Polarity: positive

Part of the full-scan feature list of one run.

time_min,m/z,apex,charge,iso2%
11.10,128.956,3.1e1,-,-
11.10,527.235,1.6e1,-,-
11.10,117.963,1.0e1,-,-
11.11,158.008,2.0e1,-,-
11.11,558.182,1.6e1,-,-
11.13,113.018,1.9e1,-,-
11.14,283.215,2.6e1,-,-
11.14,343.239,9.1e0,-,-
11.15,113.969,3.7e1,-,-
11.15,111.525,2.6e1,-,-
11.15,184.993,2.3e1,-,-
11.15,506.276,1.5e1,-,-
11.15,165.990,1.4e1,-,-
11.15,110.520,9.1e0,-,-
11.15,186.968,3.4e1,-,-
11.15,141.960,3.0e1,-,-
11.16,561.190,1.1e1,-,-
11.17,143.963,2.1e1,-,-
11.17,154.993,1.7e1,-,-
11.19,506.266,1.2e1,-,-
11.20,186.963,3.7e1,-,-
11.20,542.334,1.7e1,-,-
11.20,619.258,1.3e1,-,-
11.20,278.627,1.0e1,-,-
11.21,337.283,1.8e1,-,-
11.21,158.004,1.8e1,-,-
11.21,100.014,1.4e1,-,-
11.21,288.633,1.3e1,-,-
11.21,125.972,9.1e0,-,-
11.22,505.263,3.2e1,-,-
11.22,452.252,2.7e1,-,-
11.22,287.631,1.5e1,-,-
11.22,240.109,1.1e1,-,-
11.23,141.965,3.7e1,-,-
11.23,601.271,1.5e1,-,-
11.23,111.986,1.3e1,-,-
11.23,156.992,1.1e1,-,-
11.24,637.217,1.5e1,-,-
11.25,184.988,2.3e1,-,-
11.25,112.517,1.4e1,-,-
11.25,562.283,1.4e1,-,-
11.25,535.226,1.1e1,-,-
11.26,635.206,4.5e1,-,-
11.26,632.208,3.1e1,-,-
11.26,637.203,2.4e1,-,-
11.27,633.213,3.1e1,-,-
11.27,113.017,1.7e1,-,-
11.27,480.308,1.5e1,-,-
11.27,515.335,1.1e1,-,-
11.28,569.244,1.4e1,-,-
11.29,537.311,4.6e1,-,-
11.31,184.993,2.5e1,-,-
11.31,538.325,1.5e1,-,-
11.31,101.072,1.5e1,-,-
11.31,169.983,1.1e1,-,-
11.31,337.282,3.0e1,-,-
11.32,261.226,3.0e1,-,-
11.32,159.973,1.0e1,-,-
11.33,412.219,1.5e1,-,-
11.35,158.008,2.0e1,-,-
11.35,634.211,1.0e1,-,-
11.38,596.316,1.4e1,-,-
11.39,184.989,2.3e1,-,-
11.39,112.963,1.1e1,-,-
11.40,637.204,1.3e1,-,-
11.42,633.210,2.0e1,-,-
11.43,333.247,3.1e1,-,-
11.43,111.986,1.3e1,-,-
11.43,569.254,1.1e1,-,-
11.44,117.967,1.0e1,-,-
11.45,333.255,2.6e1,-,-
11.46,527.259,1.4e1,-,-
11.47,241.893,1.4e1,-,-
11.47,505.268,9.1e0,-,-
11.48,489.274,2.5e1,-,-
11.48,452.248,2.2e1,-,-
11.48,184.992,2.7e1,-,-
11.48,412.213,1.8e1,-,-
11.48,140.960,1.2e1,-,-
11.50,130.014,9.1e0,-,-
11.51,186.963,2.8e1,-,-
11.51,102.015,1.0e1,-,-
11.52,143.966,2.7e1,-,-
11.52,241.890,1.1e1,-,-
11.53,354.281,5.2e1,-,-
11.53,487.251,3.2e1,-,-
11.53,154.989,2.1e1,-,-
11.53,309.207,2.0e1,-,-
11.53,569.250,1.7e1,-,-
11.53,158.013,1.5e1,-,-
11.53,542.293,1.2e1,-,-
11.53,243.217,1.2e1,-,-
11.54,532.358,4.3e1,-,-
11.54,261.228,4.3e1,-,-
11.54,497.318,2.0e1,-,-
11.54,533.350,1.4e1,-,-
11.55,571.253,2.0e1,-,-
11.55,112.965,1.0e1,-,-
11.56,261.233,4.4e1,-,-
11.56,568.245,3.0e1,-,-
11.57,117.966,1.2e1,-,-
11.58,333.250,1.7e1,-,-
11.58,309.026,1.0e1,-,-
11.59,101.075,1.0e1,-,-
11.59,635.211,9.1e0,-,-
11.60,336.271,2.1e1,-,-
11.61,619.276,1.2e1,-,-
11.61,471.149,1.0e1,-,-
11.62,110.021,4.2e1,-,-
11.62,115.968,2.3e1,-,-
11.62,182.973,2.3e1,-,-
11.63,579.295,4.3e1,-,-
11.63,128.956,3.1e1,-,-
11.63,597.312,3.1e1,-,-
11.63,354.274,2.7e1,-,-
11.64,165.998,1.3e1,-,-
11.65,141.963,4.2e1,1,-
11.66,598.309,1.5e1,-,-
11.66,111.988,1.5e1,-,-
11.66,515.340,1.0e1,-,-
11.67,532.366,2.6e1,-,-
11.67,650.240,1.0e1,-,-
11.67,130.013,1.0e1,-,-
11.68,158.009,1.9e1,-,-
11.69,186.958,2.5e1,-,-
11.69,112.520,1.8e1,-,-
11.70,141.968,4.0e1,-,-
11.70,523.299,9.1e0,-,-
11.71,101.078,9.3e0,-,-
11.72,184.993,3.8e1,-,-
11.72,130.012,1.2e1,-,-
11.73,280.247,1.6e1,-,-
11.73,223.988,1.4e1,-,-
11.74,100.510,3.7e1,-,-
11.75,111.985,1.1e1,-,-
11.75,1103.820,9.1e0,-,-
11.76,140.966,1.1e1,-,-
11.78,158.007,1.7e1,-,-
11.78,117.963,1.1e1,-,-
11.78,142.996,1.0e1,-,-
11.79,141.991,2.2e1,-,-
11.79,130.968,2.0e1,-,-
11.80,223.999,1.4e1,-,-
11.81,137.968,1.1e1,-,-
11.82,143.966,3.0e1,-,-
11.83,496.346,3.6e1,-,-
11.83,130.973,1.9e1,-,-
11.83,522.287,1.6e1,-,-
11.85,141.004,1.9e1,-,-
11.86,335.267,4.3e1,-,-
11.86,489.276,2.2e1,-,-
11.89,141.965,4.8e1,-,-
11.89,145.960,1.2e1,-,-
11.89,660.494,9.1e0,-,-
11.90,128.958,2.3e1,-,-
11.91,616.473,1.8e1,-,-
11.92,433.232,1.3e1,-,-
11.93,572.442,2.3e1,-,-
11.93,496.342,2.2e1,-,-
11.95,660.502,9.1e0,-,-
11.96,184.994,2.7e1,-,-
11.96,542.437,9.1e0,-,-
11.97,186.964,3.1e1,-,-
11.97,128.954,3.1e1,-,-
11.97,529.426,1.7e1,-,-
11.97,100.014,1.2e1,-,-
11.97,130.012,1.0e1,-,-
11.97,455.383,1.0e1,-,-
11.97,445.319,4.5e1,-,-
11.97,145.961,1.8e1,-,-
11.97,241.893,1.8e1,-,-
11.98,468.388,2.9e1,-,-
11.98,115.967,2.9e1,-,-
11.98,322.303,1.9e1,-,-
11.98,467.368,1.8e1,-,-
11.99,484.391,5.2e1,1,-
11.99,396.338,4.6e1,-,-
11.99,291.260,3.4e1,-,-
12.00,313.238,3.1e1,-,-
12.00,616.480,1.2e1,-,-
12.01,423.337,3.5e1,-,-
12.01,433.244,1.6e1,-,-
12.01,165.991,1.5e1,-,-
12.02,143.967,3.3e1,-,-
12.02,352.316,1.8e1,-,-
12.02,507.279,1.0e1,-,-
12.03,349.306,1.7e1,-,-
12.04,349.298,2.2e1,-,-
12.05,141.966,3.9e1,-,-
12.05,397.351,1.2e1,-,-
12.06,143.962,2.4e1,-,-
12.06,512.427,1.3e1,-,-
12.07,528.424,2.9e1,-,-
12.07,142.989,1.5e1,-,-
12.08,184.991,3.8e1,-,-
12.08,112.519,2.5e1,-,-
12.08,572.446,1.9e1,-,-
12.08,393.325,1.7e1,-,-
12.08,117.966,1.4e1,-,-
12.08,313.244,3.2e1,-,-
12.08,115.968,2.6e1,-,-
12.08,182.968,2.3e1,-,-
12.08,141.002,2.2e1,-,-
12.08,241.887,1.0e1,-,-
12.08,144.988,9.1e0,-,-
12.09,277.190,2.2e1,-,-
12.10,424.370,3.4e1,-,-
12.10,467.368,2.1e1,-,-
12.11,139.992,4.7e1,-,-
12.11,489.347,1.9e1,-,-
12.11,322.306,1.3e1,-,-
12.12,423.342,2.4e1,-,-
12.12,579.298,1.4e1,-,-
12.12,411.354,1.2e1,-,-
12.12,441.369,1.2e1,-,-
12.12,159.970,9.1e0,-,-
12.13,415.317,2.2e1,-,-
12.13,402.297,1.9e1,-,-
12.13,223.994,1.8e1,-,-
12.13,371.284,2.1e1,-,-
12.13,480.324,1.1e1,-,-
12.13,455.401,9.1e0,-,-
12.15,394.359,2.0e1,-,-
12.15,101.075,1.4e1,-,-
12.15,117.970,1.1e1,-,-
12.16,381.340,1.8e1,-,-
12.17,158.007,2.0e1,-,-
12.17,245.892,1.0e1,-,-
12.18,156.972,9.3e0,-,-
12.19,350.321,1.7e1,-,-
12.19,241.895,1.6e1,-,-
12.19,371.289,2.4e1,-,-
12.19,455.310,2.3e1,-,-
12.20,110.021,3.7e1,-,-
12.20,184.994,3.1e1,-,-
12.20,130.971,2.6e1,-,-
12.20,130.009,9.1e0,-,-
12.21,159.975,9.1e0,-,-
12.22,143.965,2.7e1,-,-
12.22,142.998,1.2e1,-,-
12.23,113.969,3.1e1,-,-
12.24,101.509,1.0e1,-,-
12.24,156.996,9.1e0,-,-
12.24,410.356,1.3e1,-,-
12.24,117.965,1.1e1,-,-
12.25,524.368,1.0e1,-,-
12.26,186.970,3.7e1,-,-
12.26,144.989,1.1e1,-,-
12.27,158.015,1.6e1,-,-
12.27,243.889,1.6e1,-,-
12.29,184.989,3.9e1,-,-
12.30,130.013,9.1e0,-,-
12.30,145.961,1.7e1,-,-
12.31,143.965,3.6e1,-,-
12.31,523.365,3.3e1,-,-
12.31,154.985,2.0e1,-,-
12.31,111.986,1.4e1,-,-
12.31,137.970,1.2e1,-,-
12.33,117.963,1.3e1,-,-
12.34,114.016,9.1e0,-,-
12.35,394.352,1.2e1,-,-
12.35,401.299,9.1e0,-,-
12.35,380.340,1.8e1,-,-
12.35,165.993,1.4e1,-,-
12.36,141.000,2.6e1,-,-
12.37,158.969,5.2e1,-,-
12.39,138.978,1.3e1,-,-
12.42,113.018,3.2e1,-,-
12.42,335.263,2.3e1,-,-
12.42,158.010,1.7e1,-,-
12.42,117.965,1.0e1,-,-
12.44,184.989,3.9e1,-,-
12.45,142.994,1.9e1,-,-
12.45,178.995,1.1e1,-,-
12.46,241.889,1.8e1,-,-
12.47,141.963,4.1e1,-,-
12.47,128.957,2.2e1,-,-
12.50,142.998,9.1e0,-,-
12.52,141.001,2.2e1,-,-
12.52,186.959,1.7e1,-,-
12.52,125.968,9.1e0,-,-
12.52,154.991,1.6e1,-,-
12.53,468.396,1.4e1,1,-
12.54,145.959,1.8e1,-,-
12.54,137.968,1.7e1,-,-
12.54,146.984,9.1e0,-,-
12.55,517.385,1.1e1,-,-
12.56,130.969,1.7e1,-,-
12.56,117.964,1.7e1,-,-
12.56,158.007,1.4e1,-,-
12.57,149.028,2.4e1,-,-
12.57,142.996,1.5e1,-,-
12.57,523.365,1.3e1,-,-
12.57,154.996,1.4e1,-,-
12.57,140.963,1.2e1,-,-
12.58,111.985,1.1e1,-,-
12.59,243.895,2.2e1,-,-
12.62,158.965,3.9e1,-,-
12.62,140.999,3.1e1,-,-
12.62,473.352,1.8e1,-,-
12.63,130.974,1.5e1,-,-
12.63,155.002,9.1e0,-,-
12.64,241.891,1.9e1,-,-
12.64,100.014,1.6e1,-,-
12.64,223.992,1.5e1,-,-
12.64,125.975,1.2e1,-,-
12.64,154.972,9.1e0,-,-
12.65,158.005,1.8e1,-,-
12.65,429.332,1.7e1,-,-
12.65,284.917,1.1e1,-,-
12.66,156.988,1.4e1,-,-
12.68,138.982,1.2e1,-,-
12.69,468.395,2.6e1,-,-
12.70,137.969,1.5e1,-,-
12.70,556.452,1.0e1,-,-
12.71,424.362,1.1e1,-,-
12.72,124.966,9.1e0,-,-
12.73,440.376,1.1e1,-,-
12.74,429.329,2.9e1,-,-
12.74,165.996,1.8e1,-,-
12.74,512.419,1.4e1,-,-
12.76,117.965,1.4e1,-,-
12.76,111.986,1.0e1,-,-
12.77,101.073,1.8e1,-,-
12.77,145.956,1.7e1,-,-
12.79,158.009,1.4e1,-,-
12.79,184.989,4.1e1,-,-
12.79,144.988,1.1e1,-,-
12.80,165.990,1.8e1,-,-
12.80,140.959,1.3e1,-,-
12.80,156.999,1.3e1,-,-
12.80,380.343,1.1e1,-,-
12.82,429.327,3.5e1,-,-
12.82,113.970,3.0e1,-,-
12.82,512.425,1.8e1,-,-
12.83,243.891,2.0e1,-,-
12.83,407.345,1.8e1,-,-
12.84,186.978,3.7e1,-,-
12.84,313.908,1.5e1,-,-
12.85,509.300,3.0e1,-,-
12.86,223.998,2.0e1,-,-
12.87,117.968,1.1e1,-,-
12.87,473.278,1.0e1,-,-
12.88,385.303,2.4e1,-,-
12.88,363.319,1.8e1,-,-
12.88,394.362,1.0e1,-,-
12.89,158.967,3.7e1,-,-
12.89,531.278,1.6e1,-,-
12.90,509.293,3.1e1,-,-
12.90,128.956,1.9e1,-,-
12.90,491.288,1.8e1,-,-
12.90,408.371,2.1e1,-,-
12.91,145.957,1.7e1,-,-
12.92,165.993,1.7e1,-,-
12.94,137.969,1.2e1,-,-
12.95,141.000,3.2e1,-,-
12.95,154.969,1.6e1,-,-
12.95,184.993,4.2e1,-,-
12.95,429.334,1.6e1,1,-
12.95,142.990,1.3e1,-,-
12.96,112.520,2.5e1,-,-
12.96,101.012,1.1e1,-,-
12.97,313.909,1.2e1,-,-
12.99,141.985,2.3e1,-,-
13.00,186.978,3.3e1,-,-
13.00,113.970,2.6e1,-,-
13.01,338.285,2.1e1,-,-
13.01,182.974,4.4e1,-,-
13.01,113.018,3.0e1,-,-
13.01,243.894,2.7e1,-,-
13.01,158.006,1.2e1,-,-
13.01,531.276,1.1e1,-,-
13.02,491.293,1.7e1,-,-
13.03,153.965,1.1e1,-,-
13.04,142.995,1.6e1,-,-
13.04,245.888,1.5e1,-,-
13.05,113.968,2.8e1,-,-
13.05,241.891,2.5e1,-,-
13.05,156.997,1.2e1,-,-
13.05,101.510,1.1e1,-,-
13.07,182.971,2.9e1,-,-
13.07,101.074,1.9e1,-,-
13.08,341.277,1.0e1,-,-
13.09,141.002,2.9e1,-,-
13.09,128.958,1.8e1,-,-
13.12,137.970,1.0e1,-,-
13.12,363.319,9.7e0,-,-
13.12,112.521,2.7e1,-,-
13.13,186.980,3.0e1,-,-
13.14,256.927,1.0e1,-,-
13.15,142.994,1.6e1,-,-
13.15,117.964,1.5e1,-,-
13.16,223.992,1.7e1,-,-
13.16,158.008,1.0e1,-,-
13.17,340.363,1.0e1,-,-
13.17,158.968,3.0e1,-,-
13.18,526.443,1.3e1,-,-
13.19,243.891,3.1e1,-,-
13.20,130.972,1.3e1,-,-
13.21,115.969,3.6e1,-,-
